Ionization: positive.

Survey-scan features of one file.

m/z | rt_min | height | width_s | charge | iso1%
385.833 | 3.59 | 2.4e1 | 3 | - | -
386.839 | 3.59 | 2.9e1 | 8 | - | -
158.000 | 3.59 | 2.3e1 | 10 | - | -
509.047 | 3.60 | 1.0e2 | 3 | - | -
512.003 | 3.60 | 2.5e1 | 3 | - | -
862.182 | 3.60 | 2.5e1 | 2 | - | -
459.052 | 3.61 | 1.1e2 | 3 | - | -
454.050 | 3.61 | 9.6e1 | 2 | - | -
705.131 | 3.61 | 6.3e1 | 2 | - | -
411.146 | 3.61 | 6.0e1 | 3 | - | -
155.070 | 3.61 | 5.5e1 | 2 | - | -
147.044 | 3.61 | 5.3e1 | 3 | - | -
137.058 | 3.61 | 5.3e1 | 3 | - | -
515.005 | 3.61 | 5.0e1 | 3 | - | -
384.842 | 3.61 | 4.0e1 | 7 | - | -
299.991 | 3.61 | 3.2e1 | 2 | - | -
165.055 | 3.61 | 2.8e1 | 3 | - | -
325.005 | 3.62 | 8.3e1 | 3 | - | -
380.843 | 3.62 | 4.1e1 | 4 | - | -
422.025 | 3.62 | 2.5e1 | 2 | - | -
133.975 | 3.64 | 5.4e1 | 49 | - | -
185.985 | 3.64 | 2.6e1 | 5 | - | -
229.152 | 3.64 | 2.6e1 | 2 | - | -
118.962 | 3.64 | 2.3e1 | 21 | - | -
114.961 | 3.65 | 5.1e1 | 4 | - | -
385.839 | 3.65 | 2.8e1 | 5 | - | -
380.833 | 3.66 | 3.8e1 | 5 | - | -
124.960 | 3.66 | 2.4e1 | 16 | - | -
867.112 | 3.67 | 4.5e1 | 3 | - | -
594.954 | 3.67 | 2.3e1 | 5 | - | -
771.170 | 3.68 | 1.1e2 | 3 | - | -
649.075 | 3.68 | 9.9e1 | 3 | 1 | 49
287.053 | 3.68 | 8.6e1 | 3 | - | -
833.115 | 3.68 | 8.0e1 | 3 | 1 | 50
831.129 | 3.68 | 7.7e1 | 2 | - | -
801.133 | 3.68 | 7.3e1 | 2 | - | -
847.121 | 3.68 | 6.6e1 | 2 | - | -
440.144 | 3.68 | 5.8e1 | 3 | - | -
869.095 | 3.68 | 5.0e1 | 2 | - | -
866.089 | 3.68 | 4.7e1 | 2 | - | -
837.147 | 3.68 | 4.2e1 | 4 | - | -
571.082 | 3.68 | 4.0e1 | 4 | - | -
795.618 | 3.68 | 3.9e1 | 2 | - | -
871.096 | 3.68 | 3.7e1 | 3 | - | -
648.079 | 3.69 | 1.1e2 | 3 | - | -
419.579 | 3.70 | 4.5e1 | 4 | 2 | 47
147.931 | 3.70 | 5.3e1 | 4 | - | -
380.841 | 3.71 | 3.5e1 | 3 | - | -
116.962 | 3.71 | 2.9e1 | 5 | - | -
382.838 | 3.73 | 4.1e1 | 11 | - | -
521.190 | 3.74 | 4.8e1 | 4 | - | -
477.987 | 3.74 | 3.2e1 | 4 | - | -
128.951 | 3.75 | 6.1e1 | 58 | - | -
182.062 | 3.75 | 5.9e1 | 2 | - | -
142.991 | 3.75 | 4.1e1 | 13 | - | -
1344.342 | 3.75 | 6.4e1 | 2 | - | -
140.951 | 3.76 | 9.0e1 | 27 | - | -
177.054 | 3.76 | 5.4e1 | 20 | - | -
440.040 | 3.76 | 2.8e1 | 2 | - | -
281.051 | 3.76 | 2.7e1 | 10 | - | -
119.958 | 3.76 | 2.6e1 | 8 | - | -
1345.374 | 3.76 | 2.4e1 | 4 | - | -
133.930 | 3.78 | 2.4e1 | 19 | - | -
135.970 | 3.79 | 2.9e1 | 27 | - | -
408.126 | 3.80 | 5.2e1 | 2 | - | -
386.837 | 3.80 | 2.8e1 | 6 | - | -
456.151 | 3.81 | 7.4e1 | 4 | - | -
469.158 | 3.81 | 3.2e1 | 3 | - | -
297.081 | 3.81 | 4.3e1 | 16 | - | -
328.028 | 3.82 | 1.1e2 | 3 | - | -
233.082 | 3.82 | 9.3e1 | 3 | - | -
610.210 | 3.82 | 7.6e1 | 2 | - | -
114.959 | 3.82 | 5.6e1 | 53 | - | -
140.952 | 3.83 | 9.4e1 | 30 | - | -
334.021 | 3.83 | 6.9e1 | 2 | - | -
147.935 | 3.84 | 6.3e1 | 6 | - | -
297.077 | 3.84 | 4.1e1 | 22 | - | -
380.840 | 3.84 | 3.6e1 | 13 | - | -
137.964 | 3.85 | 6.5e1 | 87 | - | -
178.989 | 3.85 | 5.2e1 | 5 | - | -
384.830 | 3.85 | 3.1e1 | 3 | - | -
535.991 | 3.86 | 8.2e1 | 3 | - | -
540.988 | 3.86 | 3.9e1 | 4 | - | -
431.109 | 3.86 | 2.8e1 | 4 | - | -
335.910 | 3.87 | 3.6e1 | 2 | - | -
210.988 | 3.87 | 3.4e1 | 3 | - | -
415.111 | 3.87 | 3.3e1 | 4 | - | -
333.911 | 3.87 | 3.2e1 | 3 | - | -
225.072 | 3.88 | 1.0e2 | 4 | - | -
461.054 | 3.88 | 8.8e1 | 3 | - | -
458.043 | 3.88 | 6.7e1 | 3 | - | -
231.027 | 3.88 | 5.3e1 | 3 | - | -
459.053 | 3.88 | 4.6e1 | 2 | - | -
232.023 | 3.88 | 2.8e1 | 2 | - | -
135.971 | 3.88 | 2.5e1 | 18 | - | -
373.128 | 3.89 | 3.0e1 | 3 | - | -
489.047 | 3.90 | 3.3e1 | 3 | - | -
223.061 | 3.90 | 2.7e1 | 6 | - | -
595.166 | 3.91 | 8.5e1 | 4 | - | -
207.064 | 3.91 | 8.3e1 | 3 | - | -
140.992 | 3.92 | 9.3e1 | 4 | - | -
450.113 | 3.92 | 2.3e1 | 3 | - | -
155.968 | 3.92 | 2.3e1 | 27 | - | -
116.952 | 3.92 | 2.2e1 | 5 | - | -
449.103 | 3.92 | 8.7e1 | 3 | - | -
505.026 | 3.92 | 4.2e1 | 2 | - | -
147.932 | 3.93 | 6.6e1 | 7 | - | -
100.960 | 3.93 | 3.1e1 | 12 | - | -
149.026 | 3.93 | 2.8e1 | 4 | - | -
382.836 | 3.95 | 3.7e1 | 12 | - | -
378.834 | 3.96 | 2.5e1 | 8 | - | -
116.969 | 3.97 | 2.3e1 | 4 | - | -
436.117 | 3.97 | 4.4e1 | 3 | - | -
112.958 | 3.99 | 2.3e1 | 12 | - | -
149.932 | 4.00 | 6.5e1 | 52 | - | -
100.958 | 4.00 | 3.4e1 | 15 | - | -
185.986 | 4.00 | 2.3e1 | 5 | - | -
178.991 | 4.01 | 4.4e1 | 9 | - | -
149.022 | 4.02 | 3.0e1 | 13 | - | -
130.966 | 4.03 | 4.8e1 | 9 | - | -
757.220 | 4.03 | 4.5e1 | 6 | - | -
147.936 | 4.04 | 7.0e1 | 12 | - | -
480.165 | 4.05 | 1.1e2 | 3 | - | -
185.984 | 4.06 | 2.3e1 | 10 | - | -
386.836 | 4.07 | 2.7e1 | 5 | - | -
609.106 | 4.08 | 2.8e1 | 2 | - | -
108.962 | 4.08 | 2.9e1 | 10 | - | -
223.062 | 4.09 | 2.9e1 | 4 | - | -
700.619 | 4.09 | 2.3e1 | 7 | 2 | 109
156.988 | 4.10 | 7.8e1 | 5 | - | -
354.111 | 4.10 | 6.6e1 | 2 | - | -
229.046 | 4.10 | 5.8e1 | 3 | - | -
315.048 | 4.10 | 4.5e1 | 3 | - | -
207.065 | 4.10 | 4.5e1 | 3 | - | -
700.130 | 4.10 | 3.4e1 | 4 | - | -
274.017 | 4.10 | 3.0e1 | 3 | - | -
144.026 | 4.10 | 2.8e1 | 4 | - | -
273.032 | 4.10 | 2.6e1 | 3 | - | -
200.092 | 4.11 | 6.3e1 | 3 | - | -
320.027 | 4.11 | 3.6e1 | 3 | - | -
281.054 | 4.11 | 3.1e1 | 7 | - | -
1181.296 | 4.11 | 2.3e1 | 4 | 1 | 61
149.025 | 4.13 | 3.0e1 | 2 | - | -
383.835 | 4.14 | 3.3e1 | 5 | - | -
609.097 | 4.14 | 2.7e1 | 3 | - | -
105.036 | 4.14 | 1.1e2 | 3 | - | -
140.993 | 4.14 | 9.9e1 | 12 | - | -
139.987 | 4.14 | 8.4e1 | 51 | - | -
265.942 | 4.14 | 7.9e1 | 2 | - | -
147.933 | 4.14 | 7.1e1 | 20 | - | -
126.967 | 4.15 | 3.1e1 | 5 | - | -
297.082 | 4.15 | 3.0e1 | 4 | - | -
149.021 | 4.16 | 2.9e1 | 2 | - | -
476.303 | 4.16 | 2.8e1 | 3 | - | -
380.839 | 4.17 | 3.0e1 | 6 | - | -
108.906 | 4.17 | 2.3e1 | 10 | - | -
236.281 | 4.19 | 8.0e1 | 3 | - | -
700.077 | 4.19 | 6.9e1 | 3 | - | -
798.992 | 4.19 | 2.3e1 | 3 | - | -
918.128 | 4.20 | 1.0e2 | 2 | - | -
1249.239 | 4.20 | 8.7e1 | 2 | - | -
530.053 | 4.20 | 7.4e1 | 3 | 1 | 29
505.025 | 4.20 | 7.2e1 | 3 | - | -
1056.174 | 4.20 | 6.7e1 | 3 | - | -
1085.189 | 4.20 | 6.4e1 | 2 | - | -
701.069 | 4.20 | 6.2e1 | 3 | - | -
721.041 | 4.20 | 4.3e1 | 3 | - | -
145.048 | 4.20 | 3.9e1 | 3 | - | -
528.060 | 4.20 | 3.7e1 | 3 | - | -
720.047 | 4.20 | 3.5e1 | 4 | - | -
346.549 | 4.20 | 3.3e1 | 4 | - | -
273.522 | 4.20 | 3.2e1 | 4 | - | -
705.029 | 4.20 | 2.9e1 | 4 | - | -
725.036 | 4.20 | 2.7e1 | 4 | - | -
948.148 | 4.20 | 2.3e1 | 3 | - | -
460.019 | 4.21 | 1.0e2 | 4 | - | -
622.109 | 4.21 | 8.6e1 | 3 | 2 | 62
501.047 | 4.21 | 7.4e1 | 3 | - | -
653.080 | 4.21 | 6.5e1 | 4 | 1 | 37
687.062 | 4.21 | 6.5e1 | 4 | 1 | 47
487.026 | 4.21 | 5.5e1 | 5 | - | -
162.093 | 4.21 | 5.4e1 | 3 | - | -
383.996 | 4.21 | 5.0e1 | 4 | - | -
142.990 | 4.21 | 4.9e1 | 23 | - | -
695.084 | 4.21 | 4.3e1 | 3 | - | -
379.046 | 4.21 | 4.3e1 | 4 | - | -
377.055 | 4.21 | 4.2e1 | 3 | - | -
685.058 | 4.21 | 3.8e1 | 2 | - | -
326.038 | 4.21 | 3.6e1 | 5 | - | -
127.038 | 4.21 | 3.0e1 | 3 | - | -
687.052 | 4.22 | 6.2e1 | 4 | 1 | 49
112.015 | 4.22 | 4.5e1 | 16 | - | -
1099.191 | 4.24 | 3.4e1 | 2 | - | -
380.834 | 4.24 | 3.1e1 | 3 | - | -
692.103 | 4.25 | 4.1e1 | 2 | - | -
587.071 | 4.25 | 3.6e1 | 4 | - | -
384.833 | 4.25 | 2.6e1 | 4 | - | -
690.096 | 4.25 | 2.5e1 | 2 | - | -
546.051 | 4.25 | 8.6e1 | 2 | - | -
124.960 | 4.25 | 2.5e1 | 17 | - | -
251.090 | 4.26 | 7.1e1 | 3 | - | -
382.837 | 4.26 | 4.1e1 | 7 | - | -
141.958 | 4.27 | 1.0e2 | 44 | - | -
463.116 | 4.27 | 4.2e1 | 3 | - | -
313.908 | 4.27 | 2.5e1 | 12 | - | -
297.079 | 4.28 | 4.2e1 | 8 | - | -
142.991 | 4.29 | 4.0e1 | 10 | - | -
116.967 | 4.29 | 2.6e1 | 7 | - | -
281.047 | 4.29 | 2.5e1 | 3 | - | -
133.932 | 4.29 | 2.5e1 | 17 | - | -
101.965 | 4.30 | 8.9e1 | 88 | - | -
386.839 | 4.30 | 2.4e1 | 7 | - | -
140.994 | 4.30 | 1.0e2 | 22 | - | -
339.104 | 4.30 | 3.7e1 | 4 | - | -
102.506 | 4.30 | 2.5e1 | 37 | - | -
100.961 | 4.30 | 2.5e1 | 5 | - | -
384.838 | 4.31 | 2.9e1 | 3 | - | -
135.970 | 4.32 | 2.6e1 | 10 | - | -
281.052 | 4.32 | 2.2e1 | 3 | - | -
565.151 | 4.33 | 6.4e1 | 3 | - | -
119.959 | 4.34 | 3.7e1 | 19 | - | -
108.962 | 4.35 | 2.8e1 | 12 | - | -
153.959 | 4.36 | 2.6e1 | 6 | - | -
149.024 | 4.36 | 2.8e1 | 9 | - | -
142.988 | 4.37 | 4.8e1 | 4 | - | -
383.835 | 4.37 | 3.0e1 | 9 | - | -
384.848 | 4.37 | 2.6e1 | 5 | - | -
178.989 | 4.38 | 5.0e1 | 23 | - | -
116.957 | 4.38 | 3.2e1 | 5 | - | -
741.215 | 4.39 | 8.1e1 | 3 | - | -
381.846 | 4.40 | 3.5e1 | 9 | - | -
267.897 | 4.40 | 2.3e1 | 5 | - | -
333.084 | 4.41 | 7.4e1 | 3 | - | -
382.833 | 4.41 | 5.0e1 | 4 | - | -
178.084 | 4.41 | 4.8e1 | 3 | - | -
430.143 | 4.41 | 3.5e1 | 2 | - | -
126.966 | 4.43 | 2.8e1 | 10 | - | -
144.965 | 4.44 | 2.7e1 | 8 | - | -
147.935 | 4.45 | 6.3e1 | 5 | - | -
235.175 | 4.45 | 4.7e1 | 6 | - | -
411.137 | 4.46 | 3.9e1 | 2 | - | -
297.084 | 4.46 | 2.5e1 | 5 | - | -
536.986 | 4.47 | 6.6e1 | 3 | - | -
125.965 | 4.47 | 6.4e1 | 72 | - | -
146.060 | 4.47 | 2.4e1 | 5 | - | -
108.514 | 4.47 | 2.3e1 | 12 | - | -
1181.294 | 4.48 | 3.2e1 | 3 | - | -
130.966 | 4.49 | 5.8e1 | 27 | - | -
381.833 | 4.49 | 2.2e1 | 4 | - | -
181.119 | 4.50 | 2.9e1 | 3 | - | -
178.989 | 4.51 | 5.2e1 | 23 | - | -
380.838 | 4.51 | 3.0e1 | 3 | - | -
297.077 | 4.52 | 4.0e1 | 8 | - | -
383.834 | 4.52 | 3.2e1 | 5 | - | -
347.162 | 4.54 | 8.9e1 | 3 | - | -
581.904 | 4.54 | 5.4e1 | 3 | - | -
363.138 | 4.54 | 4.5e1 | 2 | - | -
583.038 | 4.54 | 4.2e1 | 3 | - | -
129.052 | 4.54 | 3.4e1 | 6 | - | -
924.662 | 4.54 | 3.2e1 | 2 | - | -
696.119 | 4.55 | 9.8e1 | 4 | 1 | 33
1157.331 | 4.55 | 9.1e1 | 3 | 1 | 44
924.152 | 4.55 | 8.7e1 | 3 | 1 | 71
705.048 | 4.55 | 8.5e1 | 4 | - | -
580.398 | 4.55 | 7.3e1 | 4 | - | -
715.119 | 4.55 | 7.2e1 | 3 | - | -
548.066 | 4.55 | 7.1e1 | 4 | - | -
147.933 | 4.55 | 6.0e1 | 5 | - | -
720.128 | 4.55 | 5.6e1 | 5 | 1 | 42
581.018 | 4.55 | 5.2e1 | 4 | - | -
1283.215 | 4.55 | 4.9e1 | 2 | - | -
1847.330 | 4.55 | 4.1e1 | 3 | - | -
685.082 | 4.55 | 3.9e1 | 4 | - | -
658.215 | 4.55 | 3.7e1 | 3 | - | -
1504.329 | 4.55 | 3.7e1 | 2 | - | -
756.139 | 4.55 | 2.9e1 | 3 | - | -
635.086 | 4.56 | 1.0e2 | 4 | 1 | 33
1066.196 | 4.56 | 7.1e1 | 3 | - | -
706.045 | 4.56 | 6.9e1 | 3 | - | -
650.096 | 4.56 | 3.7e1 | 5 | - | -
708.044 | 4.56 | 3.6e1 | 4 | - | -
628.084 | 4.56 | 3.6e1 | 4 | - | -
702.030 | 4.56 | 2.4e1 | 3 | - | -
135.971 | 4.60 | 2.3e1 | 10 | - | -
382.837 | 4.62 | 2.8e1 | 13 | - | -
384.837 | 4.62 | 2.4e1 | 7 | - | -
125.964 | 4.63 | 6.1e1 | 13 | - | -
108.960 | 4.63 | 2.3e1 | 18 | - | -
114.956 | 4.63 | 4.7e1 | 9 | - | -
185.987 | 4.63 | 2.5e1 | 5 | - | -
112.958 | 4.63 | 2.5e1 | 18 | - | -
140.952 | 4.64 | 1.0e2 | 36 | - | -
360.154 | 4.64 | 3.0e1 | 3 | - | -
149.932 | 4.65 | 6.4e1 | 41 | - | -
603.207 | 4.65 | 4.5e1 | 4 | - | -
140.993 | 4.66 | 9.1e1 | 15 | - | -
133.930 | 4.66 | 2.3e1 | 11 | - | -
147.937 | 4.67 | 7.9e1 | 10 | - | -
124.959 | 4.67 | 2.6e1 | 17 | - | -
100.954 | 4.67 | 2.5e1 | 5 | - | -
306.091 | 4.68 | 6.3e1 | 4 | - | -
182.959 | 4.68 | 5.6e1 | 5 | - | -
603.198 | 4.68 | 3.0e1 | 5 | - | -
304.856 | 4.68 | 2.4e1 | 4 | - | -
130.065 | 4.69 | 8.9e1 | 4 | - | -
147.934 | 4.69 | 6.2e1 | 5 | - | -
292.076 | 4.70 | 5.0e1 | 3 | - | -
305.969 | 4.72 | 8.4e1 | 3 | - | -
316.979 | 4.72 | 3.5e1 | 3 | - | -
149.022 | 4.72 | 2.8e1 | 4 | - | -
188.106 | 4.73 | 5.3e1 | 3 | - | -
313.907 | 4.73 | 2.4e1 | 8 | - | -
142.988 | 4.74 | 3.9e1 | 6 | - | -
380.836 | 4.74 | 2.6e1 | 7 | - | -
563.070 | 4.74 | 9.5e1 | 7 | - | -
325.102 | 4.74 | 6.0e1 | 4 | - | -
471.120 | 4.74 | 5.1e1 | 3 | - | -
565.060 | 4.74 | 4.2e1 | 3 | - | -
179.064 | 4.74 | 2.6e1 | 6 | - | -
384.832 | 4.74 | 2.4e1 | 6 | - | -
563.064 | 4.75 | 9.8e1 | 7 | - | -
609.065 | 4.75 | 2.5e1 | 3 | - | -
114.960 | 4.76 | 5.3e1 | 10 | - | -
128.952 | 4.77 | 6.4e1 | 15 | - | -
185.987 | 4.78 | 2.9e1 | 5 | - | -
135.969 | 4.79 | 2.6e1 | 6 | - | -
153.956 | 4.79 | 2.4e1 | 8 | - | -
182.963 | 4.79 | 5.5e1 | 12 | - | -
386.836 | 4.79 | 2.3e1 | 4 | - | -
380.843 | 4.80 | 2.7e1 | 9 | - | -
489.136 | 4.81 | 4.3e1 | 3 | - | -
149.024 | 4.81 | 3.9e1 | 9 | - | -
297.081 | 4.81 | 3.5e1 | 12 | - | -
281.052 | 4.81 | 2.4e1 | 5 | - | -
130.964 | 4.82 | 2.9e1 | 5 | - | -
356.120 | 4.82 | 2.5e1 | 3 | - | -
715.023 | 4.83 | 1.0e2 | 3 | - | -
748.082 | 4.83 | 7.8e1 | 3 | - | -
648.140 | 4.83 | 4.8e1 | 3 | - | -
442.023 | 4.83 | 4.6e1 | 6 | - | -
601.043 | 4.83 | 4.5e1 | 2 | - | -
776.079 | 4.83 | 4.2e1 | 4 | - | -
357.003 | 4.83 | 3.5e1 | 3 | - | -
906.131 | 4.83 | 3.5e1 | 4 | - | -
478.031 | 4.83 | 2.8e1 | 3 | - | -
657.904 | 4.83 | 2.4e1 | 3 | - | -
444.996 | 4.83 | 2.4e1 | 4 | - | -
392.036 | 4.84 | 9.7e1 | 4 | - | -
373.069 | 4.84 | 9.7e1 | 4 | - | -
1418.247 | 4.84 | 8.8e1 | 2 | 1 | 95
226.080 | 4.84 | 7.7e1 | 4 | - | -
603.057 | 4.84 | 6.8e1 | 2 | - | -
1070.165 | 4.84 | 6.6e1 | 3 | - | -
621.074 | 4.84 | 6.2e1 | 3 | - | -
369.009 | 4.84 | 5.1e1 | 5 | - | -
417.965 | 4.84 | 5.1e1 | 5 | - | -
443.010 | 4.84 | 4.4e1 | 4 | - | -
350.011 | 4.84 | 3.7e1 | 4 | - | -
367.016 | 4.84 | 3.4e1 | 4 | - | -
408.009 | 4.84 | 3.3e1 | 4 | - | -
619.069 | 4.84 | 3.2e1 | 3 | - | -
771.095 | 4.85 | 6.2e1 | 4 | - | -
769.074 | 4.85 | 5.9e1 | 4 | - | -
327.066 | 4.85 | 5.8e1 | 4 | - | -
531.027 | 4.85 | 5.8e1 | 3 | - | -
229.973 | 4.85 | 5.4e1 | 5 | - | -
185.972 | 4.85 | 4.4e1 | 5 | - | -
656.912 | 4.85 | 3.4e1 | 4 | - | -
351.006 | 4.85 | 3.0e1 | 5 | - | -
722.046 | 4.85 | 2.6e1 | 3 | - | -
583.931 | 4.85 | 2.5e1 | 3 | - | -
433.108 | 4.86 | 2.3e1 | 7 | - | -
177.053 | 4.87 | 6.6e1 | 13 | - | -
251.183 | 4.87 | 3.9e1 | 5 | - | -
273.164 | 4.88 | 5.5e1 | 5 | - | -
380.838 | 4.88 | 2.9e1 | 3 | - | -
185.976 | 4.89 | 3.1e1 | 8 | - | -
142.990 | 4.89 | 3.0e1 | 7 | - | -
126.966 | 4.90 | 2.6e1 | 9 | - | -
112.956 | 4.90 | 2.3e1 | 21 | - | -
149.021 | 4.90 | 3.3e1 | 28 | - | -
130.967 | 4.90 | 3.2e1 | 11 | - | -
765.305 | 4.90 | 2.8e1 | 2 | - | -
735.092 | 4.91 | 1.1e2 | 5 | - | -
734.079 | 4.91 | 7.4e1 | 3 | - | -
297.074 | 4.91 | 3.9e1 | 8 | - | -
585.931 | 4.91 | 2.3e1 | 3 | - | -
400.995 | 4.92 | 7.9e1 | 4 | - | -
583.920 | 4.92 | 4.0e1 | 3 | - | -
462.965 | 4.92 | 2.3e1 | 4 | - | -
355.059 | 4.93 | 7.8e1 | 2 | - | -
499.974 | 4.94 | 1.0e2 | 3 | - | -
448.952 | 4.94 | 1.0e2 | 4 | - | -
585.054 | 4.94 | 8.4e1 | 3 | 1 | 31
753.056 | 4.94 | 5.9e1 | 3 | - | -
567.028 | 4.94 | 4.8e1 | 3 | - | -
251.960 | 4.94 | 4.7e1 | 3 | - | -
146.059 | 4.94 | 2.6e1 | 4 | - | -
581.919 | 4.94 | 2.5e1 | 6 | - | -
163.948 | 4.95 | 9.1e1 | 4 | - | -
